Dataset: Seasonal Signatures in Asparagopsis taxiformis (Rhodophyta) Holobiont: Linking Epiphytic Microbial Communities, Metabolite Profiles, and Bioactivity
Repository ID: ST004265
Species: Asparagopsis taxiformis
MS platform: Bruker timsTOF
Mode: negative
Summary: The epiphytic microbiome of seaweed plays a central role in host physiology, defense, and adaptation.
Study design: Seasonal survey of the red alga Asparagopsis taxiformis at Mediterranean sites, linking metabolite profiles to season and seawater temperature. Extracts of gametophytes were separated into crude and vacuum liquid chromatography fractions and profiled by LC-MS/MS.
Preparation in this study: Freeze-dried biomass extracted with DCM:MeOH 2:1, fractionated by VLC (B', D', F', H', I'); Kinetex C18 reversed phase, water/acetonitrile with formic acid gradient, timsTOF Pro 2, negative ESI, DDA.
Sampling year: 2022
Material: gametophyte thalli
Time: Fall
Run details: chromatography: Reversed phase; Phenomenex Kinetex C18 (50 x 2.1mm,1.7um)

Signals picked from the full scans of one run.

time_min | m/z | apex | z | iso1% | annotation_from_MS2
5.52 | 230.811 | 6.8e3 | - | - |
5.52 | 532.657 | 5.7e3 | - | - |
5.54 | 492.594 | 5.9e4 | - | - |
5.54 | 494.592 | 5.5e4 | - | - |
5.54 | 490.596 | 3.0e4 | - | - |
5.54 | 496.590 | 2.8e4 | - | - |
5.54 | 228.813 | 7.0e3 | - | - |
5.54 | 488.598 | 6.1e3 | - | - |
5.54 | 498.588 | 5.5e3 | - | - |
5.56 | 372.673 | 8.9e4 | - | - |
5.56 | 370.675 | 6.5e4 | - | - |
5.56 | 374.671 | 6.1e4 | - | - |
5.56 | 257.942 | 6.0e3 | - | - |
5.58 | 376.669 | 1.5e4 | - | - |
5.58 | 452.663 | 1.2e4 | - | - |
5.58 | 454.661 | 8.9e3 | - | - |
5.58 | 450.665 | 8.7e3 | - | - |
5.58 | 669.506 | 8.6e3 | - | - |
5.58 | 673.501 | 8.2e3 | - | - |
5.60 | 671.504 | 1.3e4 | - | - |
5.64 | 357.994 | 1.3e4 | - | - |
5.64 | 359.992 | 1.1e4 | 1 | 16 |
5.67 | 727.524 | 5.5e4 | 1 | 13 |
5.67 | 725.527 | 3.9e4 | 1 | 13 |
5.67 | 723.529 | 1.8e4 | - | - |
5.67 | 731.521 | 1.5e4 | - | - |
5.67 | 512.684 | 7.8e3 | - | - |
5.67 | 400.668 | 6.1e3 | - | - |
5.67 | 496.632 | 5.9e3 | - | - |
5.69 | 540.679 | 8.0e4 | 1 | 11 |
5.69 | 538.681 | 5.9e4 | 1 | 10 |
5.69 | 336.854 | 2.6e4 | - | - |
5.69 | 338.852 | 1.5e4 | - | - |
5.69 | 536.683 | 1.5e4 | - | - |
5.69 | 544.676 | 1.5e4 | - | - |
5.69 | 334.857 | 1.4e4 | - | - |
5.69 | 444.640 | 8.3e3 | - | - |
5.69 | 486.623 | 6.0e3 | - | - |
5.69 | 446.638 | 5.6e3 | - | - |
5.72 | 530.574 | 9.6e4 | 1 | 8 |
5.72 | 528.576 | 5.2e4 | 1 | 8 |
5.72 | 534.570 | 4.7e4 | 1 | 8 |
5.72 | 469.690 | 1.5e4 | 1 | 13 |
5.72 | 467.691 | 1.1e4 | 1 | 16 |
5.72 | 526.578 | 1.0e4 | - | - |
5.72 | 549.616 | 1.0e4 | - | - |
5.72 | 551.614 | 8.9e3 | - | - |
5.72 | 666.491 | 8.8e3 | - | - |
5.72 | 387.765 | 8.6e3 | - | - |
5.72 | 389.763 | 8.2e3 | - | - |
5.75 | 664.493 | 1.0e4 | - | - |
5.75 | 662.495 | 8.3e3 | - | - |
5.77 | 540.581 | 2.2e5 | 1 | 6 |
5.77 | 538.583 | 1.5e5 | 1 | 6 |
5.77 | 536.584 | 3.8e4 | - | - |
5.77 | 544.577 | 3.4e4 | 1 | 6 |
5.77 | 460.654 | 9.2e3 | - | - |
5.77 | 458.657 | 8.7e3 | - | - |
5.83 | 383.840 | 6.9e3 | - | - |
5.85 | 468.658 | 2.1e4 | 1 | 10 |
5.85 | 466.660 | 1.4e4 | - | - |
5.85 | 448.654 | 6.5e3 | - | - |
5.85 | 446.656 | 5.8e3 | - | - |
5.91 | 500.684 | 3.8e4 | 1 | 9 |
5.91 | 498.686 | 2.7e4 | 1 | 8 |
5.91 | 340.849 | 2.0e4 | - | - |
5.91 | 338.851 | 1.2e4 | - | - |
5.91 | 514.646 | 1.1e4 | - | - |
5.91 | 516.644 | 1.1e4 | - | - |
5.91 | 342.847 | 9.3e3 | - | - |
5.91 | 355.836 | 7.7e3 | - | - |
5.91 | 504.680 | 7.2e3 | - | - |
5.91 | 496.688 | 7.1e3 | - | - |
5.93 | 500.923 | 8.8e3 | - | - |
5.93 | 580.592 | 7.3e3 | - | - |
5.93 | 578.594 | 7.0e3 | - | - |
5.95 | 600.498 | 1.3e4 | - | - |
5.95 | 598.500 | 1.1e4 | - | - |
5.95 | 602.496 | 1.1e4 | - | - |
5.97 | 576.597 | 6.1e3 | - | - |
5.99 | 442.678 | 1.5e4 | - | - |
5.99 | 440.680 | 1.2e4 | - | - |
5.99 | 444.676 | 1.1e4 | - | - |
6.02 | 354.829 | 1.8e4 | - | - |
6.02 | 580.832 | 1.2e4 | - | - |
6.02 | 578.834 | 1.2e4 | - | - |
6.02 | 356.827 | 8.7e3 | - | - |
6.02 | 352.831 | 8.5e3 | - | - |
6.02 | 666.576 | 6.7e3 | - | - |
6.04 | 360.754 | 1.3e5 | 1 | 6 |
6.04 | 364.750 | 4.5e4 | 1 | 7 |
6.04 | 358.756 | 4.4e4 | 1 | 7 |
6.04 | 200.919 | 1.4e4 | - | - |
6.04 | 202.917 | 1.4e4 | - | - |
6.06 | 195.139 | 1.1e4 | - | - |
6.11 | 648.484 | 3.5e4 | - | - |
6.11 | 646.486 | 3.4e4 | - | - |
6.11 | 644.488 | 1.8e4 | - | - |
6.11 | 650.482 | 1.5e4 | - | - |
6.11 | 416.721 | 8.6e3 | - | - |
6.11 | 414.723 | 7.6e3 | - | - |
6.13 | 576.498 | 2.4e4 | - | - |
6.16 | 572.503 | 8.0e4 | 1 | 6 |
6.16 | 570.505 | 6.1e4 | - | - |
6.16 | 412.668 | 3.6e4 | - | - |
6.16 | 410.670 | 2.6e4 | - | - |
6.16 | 568.506 | 2.5e4 | - | - |
6.16 | 414.666 | 2.4e4 | - | - |
6.16 | 732.939 | 7.0e3 | 1 | 22 |
6.16 | 408.672 | 6.2e3 | - | - |
6.19 | 694.503 | 7.1e3 | - | - |
6.19 | 696.501 | 6.4e3 | - | - |
6.22 | 460.671 | 4.5e5 | 1 | 7 |
6.22 | 458.673 | 3.0e5 | 1 | 7 |
6.22 | 464.667 | 7.6e4 | 1 | 8 |
6.22 | 456.675 | 7.3e4 | 1 | 8 |
6.22 | 316.832 | 6.0e4 | 1 | 8 |
6.22 | 314.834 | 3.1e4 | - | - |
6.22 | 534.708 | 3.0e4 | - | - |
6.22 | 532.710 | 2.0e4 | - | - |
6.22 | 536.705 | 1.9e4 | - | - |
6.22 | 520.692 | 1.9e4 | - | - |
6.22 | 298.821 | 1.8e4 | - | - |
6.22 | 474.687 | 1.7e4 | - | - |
6.22 | 522.690 | 1.2e4 | - | - |
6.22 | 518.694 | 1.2e4 | - | - |
6.22 | 472.689 | 1.1e4 | - | - |
6.22 | 296.823 | 1.1e4 | - | - |
6.22 | 476.685 | 1.0e4 | - | - |
6.22 | 252.833 | 1.0e4 | - | - |
6.22 | 300.818 | 9.7e3 | - | - |
6.22 | 103.004 | 7.8e3 | - | - |
6.22 | 554.613 | 7.5e3 | - | - |
6.22 | 582.847 | 7.4e3 | - | - |
6.22 | 580.849 | 7.4e3 | - | - |
6.22 | 556.610 | 6.9e3 | - | - |
6.22 | 538.703 | 5.7e3 | - | - |
6.25 | 618.491 | 6.3e4 | 1 | 6 |
6.25 | 616.493 | 3.4e4 | - | - |
6.25 | 622.487 | 3.2e4 | - | - |
6.25 | 320.742 | 1.3e4 | - | - |
6.25 | 318.744 | 1.3e4 | - | - |
6.25 | 492.594 | 6.8e3 | - | - |
6.25 | 494.592 | 6.6e3 | - | - |
6.25 | 366.729 | 6.6e3 | - | - |
6.25 | 614.495 | 6.2e3 | - | - |
6.25 | 240.833 | 5.9e3 | - | - |
6.25 | 624.486 | 5.6e3 | - | - |
6.28 | 326.906 | 1.7e5 | 1 | 10 |
6.28 | 324.908 | 9.0e4 | 1 | 10 |
6.28 | 235.122 | 1.4e4 | - | - |
6.28 | 153.129 | 1.2e4 | - | - |
6.28 | 221.155 | 1.0e4 | - | - |
6.28 | 197.118 | 7.9e3 | - | - |
6.32 | 690.510 | 1.1e4 | 1 | 31 |
6.32 | 688.513 | 8.6e3 | 1 | 40 |
6.32 | 594.607 | 6.6e3 | - | - |
6.32 | 592.609 | 6.4e3 | - | - |
6.35 | 544.792 | 3.6e4 | 1 | 16 |
6.35 | 752.612 | 2.0e4 | 1 | 16 |
6.35 | 750.615 | 1.4e4 | - | - |
6.35 | 542.794 | 1.2e4 | - | - |
6.35 | 548.788 | 1.2e4 | - | - |
6.35 | 223.029 | 5.6e3 | - | - |
6.37 | 778.407 | 2.0e4 | - | - |
6.37 | 776.409 | 1.9e4 | - | - |
6.37 | 774.411 | 1.4e4 | - | - |
6.37 | 780.405 | 1.2e4 | - | - |
6.37 | 704.627 | 1.1e4 | - | - |
6.37 | 706.624 | 1.1e4 | - | - |
6.37 | 708.623 | 5.8e3 | - | - |
6.40 | 681.520 | 3.8e4 | - | - |
6.40 | 725.509 | 3.2e4 | - | - |
6.40 | 683.518 | 3.0e4 | 1 | 13 |
6.40 | 679.521 | 2.8e4 | 1 | 13 |
6.40 | 727.508 | 2.2e4 | 1 | 15 |
6.40 | 723.512 | 2.2e4 | - | - |
6.40 | 399.765 | 1.4e4 | - | - |
6.40 | 677.524 | 1.3e4 | - | - |
6.40 | 401.763 | 1.2e4 | - | - |
6.40 | 721.513 | 1.0e4 | - | - |
6.40 | 601.594 | 8.6e3 | - | - |
6.40 | 599.596 | 7.6e3 | - | - |
6.43 | 280.828 | 7.3e4 | 1 | 6 |
6.43 | 278.831 | 3.9e4 | - | - |
6.43 | 440.663 | 3.5e4 | 1 | 7 |
6.43 | 438.665 | 2.5e4 | - | - |
6.43 | 522.587 | 1.2e4 | - | - |
6.43 | 520.590 | 1.1e4 | - | - |
6.43 | 358.739 | 8.4e3 | - | - |
6.43 | 360.737 | 8.3e3 | - | - |
6.43 | 436.667 | 7.2e3 | - | - |
6.43 | 444.659 | 6.3e3 | - | - |
6.43 | 524.585 | 6.3e3 | - | - |
6.43 | 332.742 | 5.8e3 | - | - |
6.43 | 632.588 | 5.5e3 | - | - |
6.48 | 753.423 | 1.9e4 | - | - |
6.48 | 755.421 | 1.8e4 | - | - |
6.48 | 757.418 | 1.1e4 | - | - |
6.48 | 751.425 | 1.1e4 | - | - |
6.48 | 579.655 | 8.7e3 | - | - |
6.53 | 616.575 | 5.8e3 | - | - |
6.55 | 726.395 | 1.0e4 | - | - |
6.55 | 728.393 | 7.3e3 | - | - |
6.55 | 724.397 | 6.9e3 | - | - |
6.60 | 138.940 | 2.2e4 | - | - |
6.60 | 432.694 | 1.0e4 | - | - |
6.60 | 446.710 | 9.2e3 | - | - |
6.60 | 386.689 | 9.0e3 | - | - |
6.60 | 384.691 | 5.9e3 | - | - |
6.62 | 124.924 | 2.7e4 | - | - |
6.62 | 126.922 | 2.6e4 | - | - |
6.62 | 140.938 | 2.3e4 | - | - |
6.62 | 434.693 | 7.3e3 | - | - |
6.62 | 444.712 | 7.0e3 | - | - |
6.62 | 448.708 | 6.6e3 | - | - |
6.62 | 430.696 | 6.6e3 | - | - |
6.62 | 388.687 | 5.7e3 | - | - |
6.65 | 328.922 | 9.8e4 | 1 | 10 |
6.65 | 445.187 | 6.0e4 | 1 | 26 |
6.65 | 326.924 | 4.9e4 | 1 | 11 |
6.65 | 265.109 | 7.9e3 | - | - |
6.67 | 265.148 | 6.6e3 | - | - |
6.69 | 238.754 | 4.1e4 | - | - |
6.69 | 240.752 | 4.1e4 | - | - |
6.69 | 586.518 | 1.5e4 | - | - |
6.69 | 424.668 | 1.5e4 | - | - |
6.69 | 236.756 | 1.5e4 | - | - |
6.69 | 242.750 | 1.4e4 | - | - |
6.69 | 216.833 | 1.3e4 | - | - |
6.69 | 584.521 | 1.2e4 | - | - |
6.69 | 588.517 | 1.0e4 | - | - |
6.69 | 426.666 | 9.8e3 | - | - |
6.69 | 344.760 | 7.2e3 | - | - |
6.69 | 346.758 | 6.4e3 | - | - |
6.72 | 214.835 | 7.9e3 | - | - |
6.72 | 218.831 | 7.5e3 | - | - |
6.74 | 858.836 | 5.9e3 | 1 | 22 |
6.81 | 276.800 | 1.1e4 | - | - |
6.81 | 750.905 | 6.6e3 | - | - |
6.82 | 211.134 | 3.0e4 | 1 | 12 | C12H19O3-
6.82 | 167.144 | 7.8e3 | - | - |
6.84 | 657.565 | 1.0e4 | - | - |
6.84 | 659.563 | 9.8e3 | - | - |
6.84 | 512.701 | 7.4e3 | - | - |
6.84 | 516.698 | 6.3e3 | - | - |
6.84 | 352.850 | 5.8e3 | - | - |
6.87 | 286.740 | 2.1e4 | - | - |
6.87 | 514.700 | 1.1e4 | - | - |
6.87 | 452.663 | 7.5e3 | - | - |
6.89 | 418.661 | 4.5e4 | 1 | 4 |
6.89 | 422.658 | 1.7e4 | - | - |
6.89 | 284.742 | 1.1e4 | - | - |
6.89 | 206.832 | 6.6e3 | - | - |
6.89 | 208.829 | 6.6e3 | - | - |
6.91 | 416.663 | 1.6e4 | - | - |
6.91 | 286.839 | 1.6e4 | - | - |
6.91 | 258.844 | 9.8e3 | - | - |
6.91 | 284.841 | 8.7e3 | - | - |
6.91 | 288.837 | 7.9e3 | - | - |
6.91 | 311.169 | 7.7e3 | - | - |
6.91 | 260.842 | 6.0e3 | - | - |
6.94 | 288.738 | 9.7e3 | - | - |
6.94 | 756.488 | 6.4e3 | - | - |
6.96 | 236.756 | 1.7e4 | - | - |
6.96 | 242.750 | 1.5e4 | - | - |
6.96 | 424.668 | 8.1e3 | - | - |
6.96 | 666.428 | 7.8e3 | - | - |
6.96 | 582.505 | 6.3e3 | - | - |
6.99 | 240.752 | 4.7e4 | - | - |
6.99 | 238.754 | 4.6e4 | - | - |
6.99 | 538.582 | 4.2e4 | - | - |
6.99 | 540.580 | 3.9e4 | - | - |
6.99 | 542.578 | 2.2e4 | - | - |
6.99 | 536.584 | 2.1e4 | - | - |
6.99 | 300.837 | 1.3e4 | - | - |
6.99 | 664.430 | 7.9e3 | - | - |
6.99 | 584.504 | 7.1e3 | - | - |
6.99 | 302.835 | 6.7e3 | - | - |
6.99 | 298.839 | 6.1e3 | - | - |
7.02 | 387.866 | 8.2e3 | - | - |
7.06 | 199.171 | 1.2e4 | - | - |
7.06 | 344.829 | 9.1e3 | - | - |
7.06 | 532.693 | 5.8e3 | - | - |
7.10 | 442.771 | 1.1e4 | - | - |
7.10 | 444.769 | 1.1e4 | - | - |
7.10 | 724.525 | 7.0e3 | - | - |
7.14 | 470.725 | 1.3e4 | - | - |
7.16 | 325.185 | 1.1e4 | 1 | 20 |
7.16 | 574.541 | 8.3e3 | - | - |
7.16 | 572.544 | 6.8e3 | - | - |
7.19 | 618.491 | 1.3e5 | 1 | 7 |
7.19 | 616.493 | 1.0e5 | 1 | 7 |
7.19 | 378.747 | 6.3e4 | 1 | 7 |
7.19 | 614.495 | 4.1e4 | - | - |
7.19 | 622.487 | 3.9e4 | - | - |
7.19 | 382.743 | 2.1e4 | - | - |
7.19 | 376.749 | 2.1e4 | - | - |
7.19 | 692.527 | 1.5e4 | - | - |
7.19 | 694.522 | 1.2e4 | - | - |
7.19 | 690.529 | 1.0e4 | - | - |
7.19 | 678.513 | 1.0e4 | - | - |
7.19 | 258.844 | 9.1e3 | - | - |
7.19 | 288.837 | 9.0e3 | - | - |
7.19 | 624.485 | 8.6e3 | - | - |
7.19 | 612.497 | 7.5e3 | - | - |
7.19 | 680.510 | 7.5e3 | - | - |
7.19 | 676.514 | 7.5e3 | - | - |
7.19 | 300.837 | 6.8e3 | - | - |
7.19 | 512.636 | 6.3e3 | - | - |
7.19 | 286.822 | 6.2e3 | - | - |
7.19 | 696.518 | 5.8e3 | - | - |
7.19 | 190.881 | 5.8e3 | - | - |
7.22 | 466.648 | 4.8e4 | 1 | 4 |
7.22 | 332.729 | 2.8e4 | - | - |
7.22 | 464.650 | 2.4e4 | - | - |
7.22 | 286.839 | 1.6e4 | - | - |
7.22 | 720.457 | 8.9e3 | - | - |
7.22 | 674.469 | 8.7e3 | - | - |
7.22 | 672.471 | 8.6e3 | - | - |
7.22 | 284.841 | 8.4e3 | - | - |
7.22 | 514.634 | 6.6e3 | - | - |
7.24 | 380.715 | 6.4e4 | - | - |
7.24 | 334.726 | 2.7e4 | - | - |
7.24 | 664.478 | 8.8e3 | - | - |
7.24 | 666.476 | 7.4e3 | - | - |
7.24 | 712.465 | 5.7e3 | - | - |
7.26 | 290.816 | 2.0e4 | - | - |
7.26 | 292.814 | 1.9e4 | - | - |
7.26 | 818.424 | 7.0e3 | - | - |
7.26 | 243.844 | 6.1e3 | - | - |
7.40 | 339.200 | 9.5e3 | 1 | 19 |
7.42 | 439.760 | 8.1e3 | - | - |
7.42 | 441.758 | 7.0e3 | - | - |
7.42 | 721.514 | 6.7e3 | - | - |
7.42 | 122.968 | 5.6e3 | - | - |
7.44 | 225.186 | 5.9e3 | - | - |
7.52 | 632.606 | 9.8e3 | - | - |
7.52 | 538.664 | 9.0e3 | - | - |
7.52 | 794.456 | 8.6e3 | - | - |
7.52 | 536.666 | 7.5e3 | - | - |
7.52 | 540.662 | 6.0e3 | - | - |
7.52 | 494.674 | 5.5e3 | - | - |
7.54 | 188.940 | 1.5e4 | - | - |
7.54 | 634.604 | 9.2e3 | - | - |
7.54 | 796.454 | 7.5e3 | - | - |
7.56 | 280.828 | 7.6e3 | - | - |
7.58 | 716.945 | 6.3e3 | 1 | 23 |
7.61 | 228.932 | 7.3e3 | - | - |
7.63 | 473.283 | 7.7e3 | 1 | 30 |
7.79 | 826.881 | 6.2e3 | - | - |
7.80 | 746.955 | 9.6e3 | 1 | 25 |
7.84 | 782.932 | 6.7e3 | 1 | 23 |
7.84 | 828.879 | 6.4e3 | - | - |
7.85 | 322.994 | 9.2e3 | - | - |
7.87 | 233.155 | 5.9e3 | - | - |
7.89 | 239.202 | 1.0e4 | - | - |
7.91 | 590.668 | 1.0e4 | - | - |
7.91 | 592.666 | 9.8e3 | - | - |
7.97 | 255.234 | 4.8e4 | 1 | 16 |
7.99 | 594.564 | 7.2e3 | - | - |
7.99 | 592.567 | 7.2e3 | - | - |
7.99 | 640.552 | 6.2e3 | - | - |
8.02 | 227.202 | 3.9e5 | 1 | 16 |
8.02 | 638.514 | 1.2e5 | 1 | 10 |
8.02 | 636.516 | 8.7e4 | 1 | 10 |
8.02 | 634.518 | 3.7e4 | - | - |
8.02 | 642.510 | 3.3e4 | - | - |
8.02 | 240.752 | 2.1e4 | - | - |
8.02 | 238.754 | 2.0e4 | - | - |
8.02 | 162.841 | 1.4e4 | - | - |
8.02 | 560.604 | 1.1e4 | - | - |
8.02 | 574.601 | 1.0e4 | - | - |
8.02 | 558.605 | 1.0e4 | - | - |
8.02 | 576.598 | 9.3e3 | - | - |
8.02 | 718.441 | 7.5e3 | - | - |
8.02 | 766.426 | 7.4e3 | - | - |
8.02 | 720.438 | 7.2e3 | - | - |
8.02 | 236.756 | 6.8e3 | - | - |
8.02 | 556.608 | 6.3e3 | - | - |
8.02 | 764.428 | 5.9e3 | - | - |
8.02 | 632.520 | 5.8e3 | - | - |
8.02 | 644.508 | 5.6e3 | - | - |
8.02 | 768.425 | 5.5e3 | - | - |
8.05 | 686.500 | 3.3e4 | - | - |
8.05 | 684.503 | 3.1e4 | - | - |
8.05 | 160.843 | 3.0e4 | - | - |
8.05 | 682.505 | 1.7e4 | - | - |
8.05 | 158.845 | 1.6e4 | - | - |
8.05 | 286.740 | 1.5e4 | - | - |
8.05 | 688.498 | 1.4e4 | - | - |
8.05 | 284.742 | 8.8e3 | - | - |
8.05 | 288.739 | 6.8e3 | - | - |
8.05 | 242.750 | 5.7e3 | - | - |
8.08 | 696.520 | 2.3e4 | 1 | 11 |
8.08 | 694.521 | 1.8e4 | 1 | 12 |
8.08 | 692.523 | 7.5e3 | - | - |
8.08 | 840.826 | 7.2e3 | - | - |
8.08 | 700.516 | 6.5e3 | - | - |
8.12 | 250.146 | 7.0e3 | - | - |
